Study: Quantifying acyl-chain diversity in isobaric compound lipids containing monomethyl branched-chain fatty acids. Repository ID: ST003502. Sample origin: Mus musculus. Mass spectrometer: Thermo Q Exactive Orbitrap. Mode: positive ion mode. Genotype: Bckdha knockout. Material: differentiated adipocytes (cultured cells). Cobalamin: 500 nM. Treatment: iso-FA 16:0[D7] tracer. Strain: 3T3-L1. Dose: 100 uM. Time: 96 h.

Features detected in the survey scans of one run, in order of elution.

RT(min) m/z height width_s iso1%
24.67 495.4402 7.3e5 7 -
24.69 502.4838 1.1e6 5 -
24.69 817.7945 9.5e5 8 41
24.69 582.5462 6.4e5 4 -
24.70 1661.4584 1.4e6 3 130
24.70 1635.4408 1.3e6 4 128
24.70 558.5465 1.3e6 5 -
24.70 937.8911 1.2e6 6 89
24.70 554.5149 6.1e5 7 -
24.72 923.8751 2.1e6 9 73
24.72 1680.4276 1.9e6 4 104
24.72 909.8580 1.5e6 8 -
24.73 867.6822 2.7e6 5 67
24.73 887.7807 1.6e6 7 -
24.73 830.7322 1.5e6 5 -
24.73 886.7827 1.3e6 7 -
24.73 211.6869 1.1e6 6 -
24.73 915.8144 7.2e5 5 -
24.73 928.8307 5.9e5 6 -
24.73 573.4867 4.8e5 5 -
24.74 1654.4155 2.7e6 5 84
24.74 829.7250 1.7e6 8 -
24.74 663.4530 8.5e5 9 -
24.74 211.9377 5.6e5 6 -
24.76 854.7165 1.5e6 6 -
24.77 805.7160 1.3e6 8 -
24.79 205.1831 1.8e6 8 -
24.79 1623.4388 1.6e6 8 104
24.79 828.7047 1.5e6 9 -
24.79 1650.4556 9.0e5 4 -
24.79 205.4340 8.4e5 9 -
24.80 311.2573 6.9e5 17 -
24.81 816.6533 8.6e5 9 -
24.81 313.2730 7.7e5 13 -
24.81 237.2206 5.8e5 10 -
24.83 1631.4043 1.1e6 9 -
24.83 778.6950 9.6e5 5 -
24.84 1602.3837 2.8e6 8 118
24.84 794.7845 2.6e6 8 37
24.84 1576.3663 1.1e6 8 105
24.84 1597.4280 9.8e5 9 -
24.86 495.4399 2.0e6 8 33
24.86 815.6533 1.5e6 8 -
24.86 835.8291 8.8e5 3 -
24.86 861.8451 7.6e5 6 -
24.87 852.7932 2.7e6 18 -
24.87 825.7731 1.3e6 6 -
24.87 826.7730 1.2e6 4 -
24.87 928.8320 8.2e5 13 -
24.87 774.6668 7.0e5 5 -
24.87 590.4260 4.5e5 13 -
24.89 838.7819 3.2e6 8 58
24.89 834.8263 9.6e5 5 -
24.89 848.8432 7.7e5 9 -
24.90 573.4878 1.1e6 9 -
24.90 956.8624 8.5e5 9 -
24.91 877.7263 3.0e6 14 63
24.91 551.5031 2.0e6 5 46
24.91 897.8584 1.3e6 10 -
24.91 934.7827 9.0e5 6 -
24.91 846.8215 8.3e5 7 -
24.91 1650.4590 4.2e5 11 -
24.91 829.7278 3.8e5 7 -
24.93 840.7902 1.3e6 8 -
24.93 973.8912 5.3e5 4 -
24.94 908.7683 3.0e6 7 59
24.94 570.5469 5.9e5 6 -
24.94 875.7104 3.5e5 4 -
24.96 869.8271 1.6e6 10 68
24.96 925.8917 8.8e5 8 55
24.96 898.8621 8.2e5 9 -
24.96 883.8463 8.0e5 9 77
24.96 959.8768 4.3e5 6 -
24.96 915.8199 3.8e5 8 -
24.97 871.8441 2.6e6 7 50
24.97 814.7759 2.2e6 7 -
24.97 899.8745 1.8e6 8 67
24.97 857.8291 1.7e6 8 61
24.97 544.5315 9.4e5 8 33
24.97 868.6857 7.1e5 8 -
24.97 776.7134 6.3e5 8 53
24.97 836.7143 5.6e5 5 -
24.97 542.5155 4.6e5 7 -
24.97 901.9648 4.1e5 7 -
24.97 862.7270 3.5e5 6 -
24.98 816.8641 1.5e6 7 -
24.98 887.9485 8.2e5 5 -
25.00 873.9307 6.2e5 7 48
25.00 859.9161 3.5e5 7 -
25.01 948.8010 2.5e6 8 77
25.01 516.4998 8.5e5 9 31
25.01 819.8010 8.2e5 9 -
25.01 953.7560 4.2e5 6 59
25.01 895.8440 4.2e5 6 -
25.01 847.8388 3.6e5 4 -
25.01 909.8574 3.6e5 9 -
25.01 935.8752 3.3e5 5 58
25.03 884.7692 3.1e6 8 49
25.03 859.8441 1.8e6 6 -
25.03 788.7599 9.7e5 6 -
